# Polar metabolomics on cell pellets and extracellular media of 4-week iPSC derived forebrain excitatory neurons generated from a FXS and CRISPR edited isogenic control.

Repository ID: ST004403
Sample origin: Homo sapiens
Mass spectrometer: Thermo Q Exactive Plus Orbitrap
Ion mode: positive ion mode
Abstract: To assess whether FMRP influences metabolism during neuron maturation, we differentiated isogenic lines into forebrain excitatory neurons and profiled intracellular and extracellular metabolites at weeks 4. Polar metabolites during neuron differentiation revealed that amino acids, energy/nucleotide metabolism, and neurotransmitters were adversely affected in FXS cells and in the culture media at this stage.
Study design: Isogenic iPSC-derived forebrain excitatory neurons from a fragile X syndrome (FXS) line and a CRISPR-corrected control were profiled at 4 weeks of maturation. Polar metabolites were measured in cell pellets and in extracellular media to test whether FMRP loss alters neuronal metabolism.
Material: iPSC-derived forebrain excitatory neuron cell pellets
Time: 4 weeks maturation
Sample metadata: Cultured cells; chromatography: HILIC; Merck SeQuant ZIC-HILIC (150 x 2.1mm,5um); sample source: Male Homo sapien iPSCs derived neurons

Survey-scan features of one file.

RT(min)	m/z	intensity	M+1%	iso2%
0.17	74.097	3.2e6	-	-
0.32	74.097	3.3e6	-	-
0.44	88.076	3.9e6	-	-
0.46	74.097	3.3e6	-	-
1.14	114.067	1.0e6	-	-
1.35	88.076	3.7e6	-	-
1.52	114.066	1.1e6	-	-
1.55	74.097	3.3e6	-	-
1.55	116.144	1.1e6	-	-
1.69	88.076	3.8e6	-	-
1.72	74.097	3.2e6	-	-
1.74	116.144	1.6e6	-	-
1.79	74.097	2.9e6	-	-
1.79	98.072	1.2e6	-	-
1.79	73.077	1.1e6	-	-
1.79	97.077	1.1e6	-	-
1.81	130.159	1.9e6	-	-
1.81	116.144	1.8e6	7	-
1.89	812.544	1.2e6	53	-
1.89	840.574	1.0e6	46	-
1.91	627.535	9.8e5	49	-
1.93	663.454	3.9e6	46	13
1.93	680.480	2.4e6	43	12
1.93	924.269	1.3e6	87	78
1.93	84.509	1.1e6	-	-
1.93	724.528	1.1e6	50	-
1.93	770.568	1.0e6	-	-
1.96	628.195	2.7e6	58	38
1.96	702.213	2.6e6	69	52
1.96	768.554	2.4e6	48	-
1.96	776.232	2.3e6	73	63
1.96	371.101	1.9e6	28	16
1.96	850.250	1.8e6	77	72
1.96	752.558	1.8e6	43	-
1.96	750.543	1.2e6	47	-
1.96	754.573	9.8e5	-	-
1.98	786.600	9.9e6	46	-
1.98	784.584	7.0e6	50	-
1.98	782.569	6.7e6	50	-
1.98	810.600	6.5e6	47	-
1.98	756.553	5.0e6	45	-
1.98	808.585	4.1e6	54	-
1.98	812.615	3.6e6	48	19
1.98	84.509	1.8e6	-	-
1.98	554.176	1.7e6	49	39
1.98	744.553	1.1e6	46	-
1.98	746.568	9.7e5	48	-
2.00	760.585	3.7e7	47	12
2.00	732.554	3.7e7	42	-
2.00	758.569	2.0e7	46	-
2.00	730.538	1.3e7	46	-
2.00	536.165	6.8e6	44	29
2.00	81.394	1.9e6	-	-
2.00	780.553	1.6e6	54	-
2.00	754.537	1.2e6	54	-
2.03	393.286	1.1e7	22	3
2.03	706.538	8.5e6	42	10
2.03	376.259	5.7e6	21	-
2.03	610.184	4.6e6	55	-
2.03	728.522	2.3e6	41	-
2.03	356.279	1.3e6	22	-
2.03	400.305	1.2e6	-	-
2.03	415.211	1.0e6	31	-
2.05	704.522	4.6e6	45	-
2.08	387.180	5.6e7	22	4
2.08	404.206	2.6e7	24	4
2.08	734.569	1.4e7	43	-
2.08	432.238	1.2e7	27	4
2.08	105.070	7.6e6	8	-
2.08	243.183	5.3e6	25	-
2.08	267.123	5.1e6	16	-
2.08	219.138	3.6e6	16	-
2.08	121.065	3.1e6	8	-
2.08	119.049	2.4e6	10	-
2.08	403.175	2.3e6	28	-
2.08	118.065	1.7e6	-	-
2.08	448.233	1.6e6	25	-
2.08	184.073	1.4e6	-	-
2.08	369.169	1.2e6	-	-
2.08	402.248	1.0e6	-	-
2.08	430.203	9.7e5	-	-
2.10	470.143	4.5e7	21	3
2.10	206.104	6.3e6	11	-
2.10	316.212	5.7e6	18	-
2.10	283.118	4.2e6	18	-
2.10	87.045	2.6e6	-	-
2.10	255.159	2.3e6	-	-
2.10	136.062	2.3e6	-	-
2.10	265.047	1.6e6	-	-
2.10	789.619	1.6e6	35	-
2.10	420.201	1.5e6	21	-
2.10	97.065	1.4e6	-	-
2.10	298.186	1.4e6	-	-
2.10	401.159	1.3e6	24	-
2.10	91.055	1.2e6	-	-
2.10	344.186	1.1e6	25	-
2.10	195.138	1.0e6	-	-
2.12	328.233	4.2e6	14	-
2.12	123.081	2.9e6	10	-
2.12	254.160	2.3e6	-	-
2.12	177.112	1.5e6	-	-
2.12	228.196	1.4e6	-	-
2.12	327.159	1.0e6	-	-
2.15	284.207	2.9e8	13	1
2.15	103.076	3.2e7	5	-
2.15	267.180	1.9e7	13	-
2.15	147.102	1.3e7	9	-
2.15	268.212	1.1e7	11	-
2.15	312.238	2.5e6	-	-
2.15	684.203	2.2e6	-	-
2.15	736.576	1.5e6	-	-
2.15	241.165	1.3e6	-	-
2.15	289.162	1.2e6	-	-
2.15	305.136	1.0e6	-	-
2.15	245.136	9.8e5	-	-
2.17	240.180	5.4e8	11	1
2.17	223.154	1.2e8	10	1
2.17	703.575	4.0e6	41	12
2.17	788.615	3.7e6	-	-
2.17	241.178	2.3e6	-	-
2.17	191.128	1.7e6	-	-
2.17	612.182	1.7e6	39	25
2.17	763.597	1.1e6	26	-
2.19	408.188	3.0e6	22	-
2.19	731.606	2.3e6	42	18
2.19	685.203	1.7e6	63	28
2.19	758.221	9.9e5	-	-
2.22	161.096	3.3e6	-	-
2.22	217.122	1.4e6	-	-
2.22	179.107	1.4e6	-	-
2.22	109.102	1.2e6	-	-
2.27	270.191	5.5e6	12	-
2.27	253.164	5.2e6	11	-
2.27	177.127	3.7e6	-	-
2.27	496.340	2.0e6	28	-
2.29	254.196	1.3e6	-	-
2.31	209.138	7.0e7	10	1
2.31	226.165	1.3e7	10	-
2.31	226.180	6.7e6	15	-
2.31	244.190	3.3e6	14	-
2.31	163.112	9.7e5	-	-
2.36	156.138	1.8e6	-	-
2.36	388.254	1.1e6	-	-
2.39	133.086	2.7e6	7	-
2.39	89.060	1.6e6	-	-
2.39	344.228	1.2e6	-	-
2.41	165.112	3.0e7	8	1
2.41	302.196	5.0e6	17	-
2.41	558.248	1.5e6	-	-
2.41	300.202	1.3e6	-	-
2.41	526.222	1.2e6	-	-
2.41	283.175	1.1e6	-	-
2.41	488.154	9.8e5	-	-
2.43	182.139	6.2e6	7	-
2.43	171.113	3.9e6	-	-
2.43	239.149	2.0e6	-	-
2.43	369.351	1.7e6	26	-
2.43	137.046	1.7e6	-	-
2.43	203.091	1.7e6	-	-
2.43	130.086	1.6e6	-	-
2.43	116.071	1.2e6	-	-
2.43	104.071	1.0e6	-	-
2.46	400.101	2.5e7	16	2
2.48	222.116	4.4e6	12	-
2.48	195.123	3.5e6	9	-
2.51	74.097	4.7e6	-	-
2.51	330.191	1.4e6	19	-
2.63	114.092	5.8e6	7	-
2.65	338.146	4.8e6	15	-
2.65	171.149	2.9e6	-	-
2.65	72.081	1.1e6	-	-
2.77	104.107	2.6e6	7	-
2.77	178.123	2.1e6	-	-
2.80	86.097	2.6e6	-	-
2.84	151.097	1.1e6	-	-
2.87	79.022	1.0e7	-	-
2.89	171.149	3.2e6	-	-
2.92	130.159	1.7e6	-	-
2.94	86.097	2.6e6	-	-
3.01	224.114	1.2e7	10	-
3.01	88.076	4.2e6	-	-
3.01	123.055	2.4e6	-	-
3.01	154.072	1.2e6	6	-
3.04	79.022	2.8e7	-	-
3.09	79.022	3.7e7	-	-
3.11	171.149	3.1e6	-	-
3.13	123.055	3.6e6	7	-
3.16	79.022	4.1e7	2	5
3.18	86.097	2.7e6	-	-
3.21	120.048	1.5e6	5	6
3.25	74.097	4.0e6	-	-
3.25	123.055	3.6e6	-	-
3.25	104.107	3.1e6	-	-
3.33	202.180	3.0e6	11	-
3.35	81.018	1.1e6	-	-
3.35	72.081	1.1e6	-	-
3.40	86.097	2.4e6	-	-
3.47	246.170	4.8e7	13	-
3.47	72.081	1.1e6	-	-
3.54	170.081	1.0e7	-	-
3.57	72.081	1.2e6	-	-
3.59	271.075	2.0e6	13	-
3.62	130.159	1.8e6	-	-
3.62	152.071	1.6e6	10	-
3.66	170.081	1.3e7	9	1
3.66	72.081	1.1e6	-	-
3.76	86.097	1.8e6	-	-
3.78	88.076	4.3e6	-	-
3.78	168.066	2.2e6	-	-
3.78	150.055	1.9e6	11	-
3.86	74.097	4.8e6	-	-
3.86	86.097	3.1e6	-	-
3.86	104.107	2.7e6	-	-
3.88	232.154	4.6e7	12	1
3.88	79.022	3.9e6	-	-
3.88	72.081	1.3e6	-	-
3.93	171.149	3.9e6	-	-
4.05	74.097	4.4e6	-	-
4.10	268.104	2.9e6	11	-
4.15	72.081	1.2e6	-	-
4.17	74.097	4.9e6	-	-
4.17	150.113	2.6e6	7	-
4.22	104.107	2.4e6	-	-
4.32	305.124	3.8e6	-	-
4.36	220.118	4.1e7	10	1
4.39	74.097	4.3e6	-	-
4.39	136.062	3.5e6	6	-
4.46	202.107	1.5e6	-	-
4.48	114.067	8.2e6	5	-
4.51	242.100	5.9e6	10	-
4.51	74.097	4.7e6	-	-
4.53	103.055	3.2e6	11	-
4.53	121.085	3.0e6	-	-
4.56	245.095	1.3e6	14	8
4.56	212.103	1.2e6	12	-
4.58	130.159	1.7e6	-	-
4.58	345.087	1.4e6	19	-
4.63	115.087	1.2e6	-	-
4.65	218.139	3.3e7	11	1
4.65	234.077	2.3e6	9	-
4.65	244.098	9.7e5	-	-
4.68	74.097	4.8e6	-	-
4.72	171.113	3.3e6	12	-
4.72	137.046	1.6e6	-	-
4.72	166.073	1.0e6	-	-
4.72	387.195	9.7e5	-	-
4.75	120.076	2.1e6	-	-
4.75	72.081	1.4e6	-	-
4.75	330.060	1.3e6	13	-
4.77	149.060	4.1e6	9	-
4.77	210.050	1.6e6	11	-
4.79	166.086	4.5e8	10	-
4.79	120.081	3.2e8	9	-
4.79	103.055	1.9e7	8	-
4.79	144.081	1.1e7	10	-
4.79	118.065	9.4e6	9	9
4.79	172.106	5.1e6	5	-
4.79	207.113	3.9e6	14	-
4.79	126.101	3.6e6	-	-
4.79	131.049	3.4e6	9	-
4.79	107.050	2.8e6	8	-
4.79	91.055	1.9e6	7	-
4.79	167.084	1.6e6	-	-
4.79	213.099	1.4e6	9	-
4.82	190.086	3.8e6	-	-
4.82	121.078	1.2e6	-	-
4.84	159.028	2.6e6	7	-
4.84	79.022	2.2e6	-	-
4.84	302.125	1.5e6	12	-
4.84	440.094	9.8e5	-	-
4.89	112.051	2.9e6	7	-
4.91	137.046	1.4e7	6	1
4.91	88.076	5.2e6	-	-
4.91	124.087	1.2e6	-	-
4.94	121.084	7.5e6	-	-
4.94	171.149	3.0e6	-	-
4.96	110.072	6.3e6	-	-
4.96	404.185	1.5e6	25	-
4.96	123.056	1.2e6	10	-
5.01	88.076	5.6e6	6	-
5.06	72.081	1.2e6	-	-
5.08	110.072	1.5e7	-	-
5.08	124.087	1.6e6	-	-
5.10	198.077	1.8e6	5	-
5.10	95.061	1.0e6	-	-
5.13	79.022	1.9e6	-	-
5.15	209.092	1.1e6	-	-
5.18	113.108	2.2e6	-	-
5.18	83.061	1.8e6	-	-
5.18	72.081	1.4e6	-	-
5.18	168.077	1.1e6	9	-
5.20	74.097	5.5e6	-	-
5.20	104.107	2.6e6	-	-
5.20	198.096	1.7e6	-	-
5.20	200.175	1.1e6	-	-
5.22	110.072	1.8e7	-	-
5.22	284.164	5.6e6	13	-
5.22	239.117	2.7e6	-	-
5.22	437.190	1.8e6	-	-
5.25	95.061	1.0e6	-	-
5.27	88.076	3.7e6	-	-
5.27	83.061	1.8e6	-	-
5.29	436.186	9.9e6	-	-
5.29	180.077	3.3e6	-	-
5.29	118.086	3.0e6	-	-
5.32	198.087	3.1e8	9	1
5.32	156.077	6.2e6	-	-
5.32	133.106	6.1e6	-	-
5.32	124.087	1.9e6	-	-
5.32	111.075	1.3e6	-	-
5.34	86.097	5.6e7	6	-
5.34	83.061	1.6e6	-	-
5.39	152.082	3.4e6	11	-
5.39	198.080	2.2e6	7	-
5.39	738.288	1.1e6	-	-
5.44	204.123	4.3e7	10	1
5.44	239.096	3.9e6	-	-
5.44	199.085	3.1e6	-	-
5.44	242.105	2.2e6	-	-
5.44	139.119	2.1e6	-	-
5.44	83.061	1.6e6	-	-
5.44	239.082	1.1e6	-	-
5.46	715.303	2.5e6	-	-
5.46	132.098	1.3e6	-	-
5.48	239.106	5.7e8	8	5
5.48	240.104	3.9e6	-	-
5.48	132.097	1.8e6	-	-
5.51	477.205	5.0e7	19	8
5.53	86.097	1.4e8	6	-
5.53	370.200	1.7e7	15	5
5.55	132.102	2.6e8	7	-
5.55	133.032	5.8e6	-	-
5.55	173.129	2.9e6	11	-
5.55	92.111	1.4e6	-	-
5.55	133.099	1.1e6	-	-
5.60	104.053	2.0e6	-	-
5.60	131.118	1.1e6	-	-
5.62	87.100	6.1e6	3	-
5.65	86.097	1.3e8	0	-
5.65	118.087	1.1e7	7	-
5.65	737.285	3.5e6	-	-
5.67	499.187	5.4e6	20	-
5.67	104.053	3.0e6	-	-
5.67	388.157	1.7e6	13	-
5.67	138.049	1.1e6	-	-
5.70	150.058	3.1e7	6	5
5.70	133.032	1.0e7	5	5
5.70	443.196	9.5e6	21	4
5.70	156.072	3.5e6	-	-
5.70	146.060	2.5e6	11	-
5.72	205.097	4.9e7	9	-
5.72	261.088	8.6e6	8	4
5.72	248.149	1.6e6	14	-
5.72	144.081	1.3e6	11	34
5.72	132.081	1.0e6	-	-
5.74	188.071	5.3e7	12	-
5.74	277.062	4.1e6	8	9
5.74	171.149	3.3e6	-	-
5.74	104.053	2.9e6	-	-
5.74	159.092	1.6e6	10	-
5.74	72.081	1.5e6	-	-
5.74	118.065	1.3e6	-	-
5.77	79.022	1.5e6	-	-
5.81	104.071	1.1e6	-	-
5.84	139.050	1.1e7	7	-
5.84	74.097	5.5e6	-	-
5.84	171.149	3.0e6	-	-
5.84	115.123	1.1e6	-	-
5.84	114.092	1.0e6	-	-
5.86	418.112	1.3e7	16	3
5.89	440.094	1.7e6	16	-
5.91	113.108	2.5e6	-	-
5.94	206.104	5.0e6	9	-
5.94	130.159	3.9e6	9	-
5.94	112.051	1.2e6	6	8
5.98	74.097	5.4e6	-	-
5.98	127.050	2.7e6	-	-
5.98	157.061	1.3e6	-	-
5.98	100.113	1.1e6	-	-
6.03	72.081	5.5e6	-	-
6.06	127.050	6.8e6	-	-
6.15	72.081	3.7e7	7	-
6.18	127.050	9.0e6	6	-
6.18	81.045	1.8e6	-	-
6.18	104.071	1.4e6	-	-
6.20	222.116	5.5e6	-	-
6.20	282.120	1.9e6	14	-
6.20	79.022	1.3e6	-	-
6.20	122.072	1.0e6	-	-
6.25	72.081	5.5e7	5	-
6.25	70.066	5.5e6	-	-
6.27	116.071	2.0e8	5	-
6.27	118.086	1.4e8	6	-
6.27	119.090	7.8e6	8	-
6.27	159.113	2.2e6	9	-
6.30	72.081	6.0e7	5	-
6.30	123.103	1.3e6	-	-
6.37	337.179	1.8e6	-	-
6.39	70.066	5.1e7	-	-
6.39	116.030	1.2e6	-	-
